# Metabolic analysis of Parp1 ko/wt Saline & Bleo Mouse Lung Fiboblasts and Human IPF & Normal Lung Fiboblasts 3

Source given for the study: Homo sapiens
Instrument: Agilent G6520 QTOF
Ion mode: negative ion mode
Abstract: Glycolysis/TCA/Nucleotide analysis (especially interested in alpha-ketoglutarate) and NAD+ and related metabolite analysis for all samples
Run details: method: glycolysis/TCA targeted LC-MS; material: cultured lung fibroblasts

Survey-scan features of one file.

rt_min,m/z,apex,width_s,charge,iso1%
31.49,171.100,7.6e2,43,-,-
31.51,347.007,5.9e2,48,-,-
31.52,227.201,1.5e3,147,-,-
31.52,969.001,6.7e2,56,-,-
31.52,828.989,6.1e2,50,-,-
31.52,999.021,6.0e2,11,-,-
31.54,171.135,1.2e3,7,-,-
31.54,174.989,9.2e2,20,-,-
31.54,177.042,7.1e2,16,-,-
31.54,199.169,6.3e2,13,-,-
31.54,339.025,5.8e2,23,-,-
31.56,279.233,6.2e2,17,-,-
31.57,136.890,7.4e2,37,-,-
31.64,136.890,8.0e2,30,-,-
31.66,176.045,1.6e3,56,-,-
31.66,691.974,1.6e3,151,-,-
31.67,757.977,7.2e2,47,-,-
31.69,194.906,1.4e3,45,-,-
31.69,265.147,6.2e2,53,-,-
31.69,209.070,6.1e2,18,-,-
31.71,223.020,7.4e2,15,-,-
31.72,449.097,6.5e2,17,-,-
31.74,209.932,7.0e2,34,-,-
31.75,121.032,9.8e2,27,-,-
31.75,339.031,6.4e2,20,-,-
31.75,994.030,5.9e2,87,-,-
31.77,999.014,7.2e2,81,-,-
31.77,968.989,6.7e2,7,-,-
31.77,250.038,5.8e2,12,-,-
31.80,941.002,9.2e2,117,-,-
31.80,150.935,6.9e2,16,-,-
31.80,1010.019,6.0e2,6,-,-
31.82,138.018,6.3e2,8,-,-
31.84,284.267,1.6e3,152,-,-
31.84,171.101,6.9e2,10,-,-
31.89,177.039,7.8e2,25,-,-
31.89,234.003,6.3e2,10,-,-
31.89,982.282,5.7e2,7,-,-
31.90,227.203,1.1e3,16,-,-
31.90,116.971,1.1e3,62,-,-
31.90,176.989,9.2e2,49,-,-
31.90,299.005,6.8e2,21,-,-
31.90,262.062,6.8e2,19,-,-
31.94,305.017,8.6e2,15,-,-
31.95,92.927,6.8e2,39,-,-
31.97,199.168,8.0e2,34,-,-
31.97,150.939,7.0e2,4,-,-
31.99,152.935,7.0e2,43,-,-
32.00,1008.005,8.4e2,33,-,-
32.00,225.081,6.1e2,14,-,-
32.02,984.999,6.0e2,26,-,-
32.05,288.909,9.4e2,35,-,-
32.05,249.973,7.3e2,55,-,-
32.07,298.999,8.9e2,49,-,-
32.07,177.041,8.7e2,8,-,-
32.07,603.959,8.0e2,39,-,-
32.09,223.021,5.9e2,24,-,-
32.10,129.092,8.4e2,22,-,-
32.10,174.991,8.2e2,31,-,-
32.10,312.904,7.6e2,4,-,-
32.10,423.085,7.1e2,19,-,-
32.12,978.983,8.0e2,14,-,-
32.12,209.066,6.7e2,6,-,-
32.14,969.000,7.6e2,16,-,-
32.14,380.984,7.3e2,8,-,-
32.14,1006.978,6.0e2,62,-,-
32.15,253.217,1.3e3,90,-,-
32.15,357.929,1.3e3,4,-,-
32.15,693.971,1.2e3,16,-,-
32.15,311.167,1.1e3,10,-,-
32.15,828.994,1.1e3,6,-,-
32.15,1046.009,1.0e3,15,-,-
32.15,1090.032,1.0e3,3,-,-
32.15,303.233,9.7e2,10,-,-
32.15,796.020,9.5e2,24,-,-
32.15,262.060,9.0e2,15,-,-
32.15,242.174,7.6e2,7,-,-
32.15,305.247,7.4e2,6,-,-
32.15,1034.988,7.4e2,129,-,-
32.15,593.975,7.2e2,44,-,-
32.15,469.944,6.8e2,14,-,-
32.15,989.010,6.5e2,12,-,-
32.17,345.089,6.5e2,13,-,-
32.19,269.246,6.5e2,19,-,-
32.20,173.957,7.2e2,76,-,-
32.22,248.043,1.2e3,23,-,-
32.24,305.021,7.6e2,9,-,-
32.24,325.017,7.3e2,17,-,-
32.24,279.229,6.6e2,12,-,-
32.24,209.070,6.3e2,38,-,-
32.25,263.053,1.3e3,61,-,-
32.25,603.963,6.5e2,17,-,-
32.25,274.049,6.5e2,8,-,-
32.27,241.215,1.4e3,11,1,28
32.27,757.975,5.9e2,40,-,-
32.30,176.044,1.6e3,27,-,-
32.30,171.138,1.6e3,56,-,-
32.30,299.005,7.3e2,10,-,-
32.30,180.996,5.8e2,12,-,-
32.33,311.164,7.7e2,8,-,-
32.35,435.082,9.6e2,76,-,-
32.37,724.485,6.3e2,24,2,66
32.38,286.912,1.4e3,17,-,-
32.38,227.203,1.3e3,8,-,-
32.38,250.036,7.9e2,10,-,-
32.38,249.977,6.1e2,10,-,-
32.40,312.907,9.8e2,52,-,-
32.40,997.283,6.9e2,11,-,-
32.42,345.091,7.6e2,11,-,-
32.43,258.920,1.8e3,119,-,-
32.43,121.033,1.2e3,70,-,-
32.45,274.051,9.9e2,101,-,-
32.45,305.015,9.5e2,7,-,-
32.45,171.103,7.6e2,9,-,-
32.45,325.018,6.8e2,10,-,-
32.45,257.923,6.6e2,44,-,-
32.45,828.985,6.6e2,30,-,-
32.45,279.233,5.7e2,13,-,-
32.47,225.078,6.6e2,10,-,-
32.48,757.982,5.9e2,48,-,-
32.50,281.248,1.7e3,57,-,-
32.50,884.006,6.5e2,104,-,-
32.53,250.034,5.9e2,6,-,-
32.57,151.050,6.6e2,24,-,-
32.57,271.157,6.0e2,22,-,-
32.57,325.023,5.9e2,8,-,-
32.60,339.027,7.1e2,29,-,-
32.62,311.168,9.1e2,57,-,-
32.62,345.088,7.3e2,88,-,-
32.62,336.895,7.3e2,25,-,-
32.62,305.247,6.6e2,17,-,-
32.62,380.989,5.8e2,6,-,-
32.63,177.038,8.7e2,52,-,-
32.65,181.002,6.2e2,15,-,-
32.67,248.042,1.5e3,81,-,-
32.67,177.044,7.0e2,7,-,-
32.67,303.229,6.7e2,13,-,-
32.68,136.890,1.0e3,14,-,-
32.68,325.015,7.4e2,9,-,-
32.70,173.957,7.1e2,21,-,-
32.70,171.101,6.1e2,14,-,-
32.70,332.915,5.9e2,78,-,-
32.72,235.182,1.2e3,8,-,-
32.72,150.932,6.4e2,6,-,-
32.73,603.957,7.5e2,38,-,-
32.75,209.067,6.8e2,37,-,-
32.77,223.022,6.6e2,20,-,-
32.77,250.036,6.6e2,17,-,-
32.78,1080.012,5.8e2,12,-,-
32.78,423.086,5.8e2,17,-,-
32.80,968.997,6.6e2,19,-,-
32.83,227.203,1.1e3,9,-,-
32.85,1007.993,1.0e3,28,1,28
32.85,174.989,8.3e2,14,-,-
32.87,208.071,1.4e3,55,-,-
32.87,1006.977,6.0e2,39,-,-
32.90,417.077,7.0e2,11,-,-
32.91,199.169,7.9e2,5,-,-
32.91,150.935,6.6e2,62,-,-
32.93,330.924,8.0e2,9,-,-
32.93,796.023,5.9e2,14,-,-
32.95,269.248,7.4e2,15,-,-
32.95,225.083,6.4e2,7,-,-
32.96,152.935,6.2e2,12,-,-
32.96,269.243,6.0e2,14,-,-
32.98,305.020,1.1e3,30,-,-
32.98,715.972,8.1e2,67,-,-
32.98,209.935,7.8e2,90,-,-
32.98,1010.015,7.2e2,13,-,-
33.01,115.075,1.4e3,119,-,-
33.01,316.062,7.9e2,15,-,-
33.01,233.924,5.9e2,12,-,-
33.03,263.050,1.2e3,7,-,-
33.05,417.071,8.0e2,25,-,-
33.05,279.232,5.9e2,37,-,-
33.08,999.024,6.1e2,11,-,-
33.08,387.017,5.8e2,27,-,-
33.10,288.907,9.1e2,31,-,-
33.11,941.003,1.0e3,73,-,-
33.13,299.000,8.0e2,47,-,-
33.13,249.973,6.3e2,22,-,-
33.15,241.216,1.6e3,71,-,-
33.15,176.987,9.4e2,78,-,-
33.15,271.156,7.4e2,7,-,-
33.16,151.055,1.0e3,7,-,-
33.16,199.171,7.2e2,19,-,-
33.16,347.008,6.6e2,31,-,-
33.18,194.905,1.2e3,64,-,-
33.18,174.951,7.5e2,18,-,-
33.18,187.095,5.7e2,4,-,-
33.20,174.988,7.0e2,10,-,-
33.21,136.933,7.2e2,17,-,-
33.23,332.912,5.7e2,32,-,-
33.25,171.101,8.1e2,36,-,-
33.26,176.986,8.0e2,7,-,-
33.26,299.005,7.3e2,7,-,-
33.26,262.060,6.4e2,23,-,-
33.33,325.019,9.1e2,32,-,-
33.33,250.038,7.1e2,28,-,-
33.33,116.072,6.0e2,22,-,-
33.33,999.019,6.0e2,5,-,-
33.36,121.031,1.1e3,41,-,-
33.36,603.954,9.3e2,21,-,-
33.36,1046.013,7.5e2,11,-,-
33.36,223.019,6.6e2,34,-,-
33.38,312.908,8.2e2,60,-,-
33.40,994.035,7.8e2,32,-,-
33.40,257.926,7.1e2,7,-,-
33.40,183.007,6.5e2,11,-,-
33.41,305.020,1.0e3,13,-,-
33.41,693.969,8.8e2,66,-,-
33.41,1007.985,8.8e2,8,-,-
33.41,1040.314,8.2e2,6,-,-
33.41,999.010,6.9e2,11,-,-
33.41,271.083,6.3e2,9,-,-
33.41,884.002,6.2e2,32,-,-
33.43,130.089,8.1e2,27,-,-
33.43,286.100,6.4e2,10,-,-
33.45,311.170,7.2e2,10,-,-
33.46,142.019,6.0e2,15,-,-
33.48,274.051,1.0e3,38,-,-
33.50,284.266,1.5e3,79,-,-
33.51,293.178,6.7e2,20,-,-
33.54,116.071,6.9e2,5,-,-
33.54,225.082,6.1e2,20,-,-
33.54,603.960,6.0e2,8,-,-
33.59,130.086,7.6e2,24,-,-
33.61,1031.008,1.1e3,28,-,-
33.61,113.019,6.9e2,17,-,-
33.61,757.978,6.9e2,32,-,-
33.61,174.955,6.8e2,8,-,-
33.61,909.994,6.5e2,15,-,-
33.61,882.014,6.3e2,13,-,-
33.64,208.069,1.2e3,17,-,-
33.64,235.180,1.1e3,36,-,-
33.64,330.918,1.0e3,80,-,-
33.68,279.232,6.4e2,22,-,-
33.69,143.107,1.5e3,131,-,-
33.69,785.978,1.3e3,10,-,-
33.69,999.019,1.2e3,20,-,-
33.69,305.019,1.1e3,16,-,-
33.69,968.998,9.6e2,30,-,-
33.69,121.035,9.0e2,7,-,-
33.69,303.229,8.7e2,9,-,-
33.69,345.012,8.4e2,8,-,-
33.69,242.178,8.3e2,11,-,-
33.69,347.011,7.8e2,17,-,-
33.69,840.004,7.4e2,14,-,-
33.69,867.000,6.5e2,4,-,-
33.69,757.983,6.4e2,16,-,-
33.69,989.003,6.2e2,10,-,-
33.69,201.037,5.9e2,21,-,-
33.71,249.973,7.1e2,30,-,-
33.73,288.909,6.9e2,31,-,-
33.74,262.063,1.9e3,6,-,-
33.74,481.963,1.8e3,9,-,-
33.74,357.929,1.8e3,8,-,-
33.74,796.019,1.3e3,18,-,-
33.74,715.974,1.2e3,22,-,-
33.74,1043.045,1.1e3,10,-,-
33.74,303.233,1.0e3,16,-,-
33.74,1092.141,7.5e2,17,-,-
33.74,882.995,6.6e2,27,-,-
33.76,121.030,1.1e3,14,-,-
33.79,177.038,6.9e2,11,-,-
33.79,195.032,5.9e2,9,-,-
33.83,241.217,1.9e3,49,-,-
33.83,1008.002,1.1e3,36,-,-
33.83,882.021,8.0e2,7,-,-
33.83,884.003,6.6e2,14,-,-
33.83,469.939,6.5e2,10,-,-
33.83,380.991,5.7e2,7,-,-
33.86,271.156,9.0e2,24,-,-
33.88,325.017,9.3e2,11,-,-
33.89,208.071,1.5e3,38,-,-
33.91,115.076,1.5e3,39,-,-
33.91,417.071,9.3e2,37,-,-
33.93,339.029,5.8e2,15,-,-
33.94,248.041,1.6e3,25,-,-
33.98,242.174,1.0e3,8,-,-
34.01,989.011,1.5e3,12,1,46
34.01,183.005,1.2e3,8,-,-
34.01,194.905,1.2e3,41,-,-
34.01,197.063,9.9e2,6,-,-
34.01,235.183,9.3e2,4,-,-
34.01,467.000,9.1e2,6,-,-
34.01,511.011,8.0e2,8,-,-
34.01,777.004,8.0e2,6,-,-
34.01,942.005,7.6e2,7,-,-
34.01,120.136,6.4e2,4,-,-
34.03,715.972,1.7e3,9,-,-
34.03,201.038,1.4e3,8,-,-
34.03,234.003,5.8e2,18,-,-
34.04,387.016,1.5e3,6,-,-
34.04,1031.013,1.3e3,25,-,-
34.04,887.986,1.2e3,6,-,-
34.04,347.010,1.2e3,8,-,-
34.04,137.038,1.1e3,6,-,-
34.04,176.989,1.1e3,15,-,-
34.04,233.155,1.1e3,10,-,-
34.04,299.200,1.0e3,6,-,-
34.04,709.942,1.0e3,11,-,-
34.04,1078.116,7.1e2,18,-,-
34.04,171.101,6.5e2,32,-,-
34.04,429.010,6.4e2,10,-,-
34.04,782.000,6.1e2,9,-,-
34.06,867.001,1.9e3,7,1,50
34.06,1092.138,1.9e3,5,-,-
34.06,469.943,1.8e3,8,-,-
34.06,305.016,1.6e3,4,-,-
34.06,935.965,1.5e3,7,1,36
34.06,345.011,1.4e3,7,-,-
34.06,840.006,1.4e3,5,-,-
34.06,780.026,1.3e3,23,-,-
34.06,427.011,1.3e3,5,-,-
34.06,909.992,1.3e3,9,-,-
34.06,757.971,1.2e3,10,-,-
34.06,503.964,1.2e3,7,-,-
34.06,1010.017,1.2e3,8,-,-
34.06,877.002,1.2e3,10,-,-
34.06,924.049,1.2e3,5,-,-
34.06,263.052,1.2e3,69,-,-
34.06,889.018,1.1e3,10,-,-
34.06,962.998,1.1e3,10,-,-
34.06,982.304,9.9e2,16,-,-
34.06,1031.995,9.7e2,5,-,-
34.06,591.981,9.4e2,9,-,-
34.06,1006.990,8.4e2,12,-,-
34.06,866.007,8.0e2,8,-,-
34.06,1036.071,8.0e2,8,-,-
34.06,149.097,7.7e2,5,-,-
34.06,1022.041,7.6e2,11,-,-
34.06,246.978,7.6e2,6,-,-
34.06,677.976,7.5e2,4,-,-
34.06,293.179,6.8e2,13,-,-
34.06,345.083,6.8e2,22,-,-
34.06,116.073,6.5e2,11,-,-
34.06,228.204,6.3e2,12,-,-
34.09,174.953,6.1e2,10,-,-
34.11,417.078,6.4e2,11,-,-
34.12,725.512,6.4e2,12,-,-
34.16,312.907,8.4e2,49,-,-
34.16,345.088,6.8e2,6,-,-
34.16,298.998,6.6e2,12,-,-
34.17,183.004,6.7e2,6,-,-
34.19,242.177,1.8e3,3,-,-
34.19,984.994,1.6e3,4,-,-
34.19,593.973,1.6e3,7,-,-
34.19,976.001,1.5e3,6,-,-
34.19,1174.215,1.4e3,4,-,-
34.19,969.000,1.4e3,6,-,-
34.19,1162.216,1.3e3,4,-,-
34.19,1092.140,1.3e3,7,-,-
34.19,882.008,1.2e3,5,-,-
34.19,1163.190,1.0e3,4,-,-
34.19,197.059,9.8e2,4,-,-
34.19,1090.035,9.6e2,6,-,-
34.19,83.011,8.5e2,17,-,-
34.19,935.967,8.4e2,7,-,-
34.19,325.187,8.0e2,19,-,-
34.19,427.008,7.3e2,7,-,-
34.19,339.029,6.7e2,8,-,-
34.19,1036.044,6.2e2,5,-,-
34.21,952.017,9.5e2,6,-,-
34.21,176.985,9.2e2,12,-,-
34.21,311.167,8.5e2,21,-,-
34.21,177.040,7.2e2,16,-,-
34.21,960.984,6.2e2,6,-,-
34.21,209.932,5.8e2,7,-,-
34.22,235.182,1.1e3,20,-,-
34.22,136.891,7.2e2,36,-,-
34.29,136.934,6.7e2,31,-,-
34.32,867.001,1.8e3,4,-,-
34.32,976.003,1.7e3,6,-,-
34.32,1174.212,1.7e3,4,-,-
34.32,1186.148,1.6e3,14,-,-
34.32,150.931,1.5e3,7,-,-
34.32,279.230,1.4e3,10,-,-
34.32,345.005,1.4e3,10,-,-
34.32,246.981,1.4e3,8,-,-
34.32,757.971,1.3e3,9,-,-
34.32,181.008,1.2e3,7,-,-
34.32,311.294,1.2e3,9,-,-
34.32,1010.021,1.2e3,7,-,-
34.32,627.996,9.9e2,9,-,-
34.32,233.155,9.4e2,4,-,-
34.32,152.931,9.4e2,33,-,-
34.32,962.991,9.3e2,6,-,-
34.32,840.002,8.8e2,11,-,-
34.32,228.198,8.8e2,8,-,-
34.32,387.017,8.7e2,14,-,-
34.32,365.264,8.1e2,5,-,-
34.32,877.002,7.4e2,7,-,-
34.32,379.931,6.7e2,8,-,-
34.32,777.004,6.6e2,7,-,-
34.32,142.020,6.4e2,17,-,-
34.32,725.533,6.2e2,6,-,-
34.34,591.978,1.3e3,6,-,-
34.34,385.001,1.2e3,7,-,-
34.34,503.966,9.0e2,7,-,-
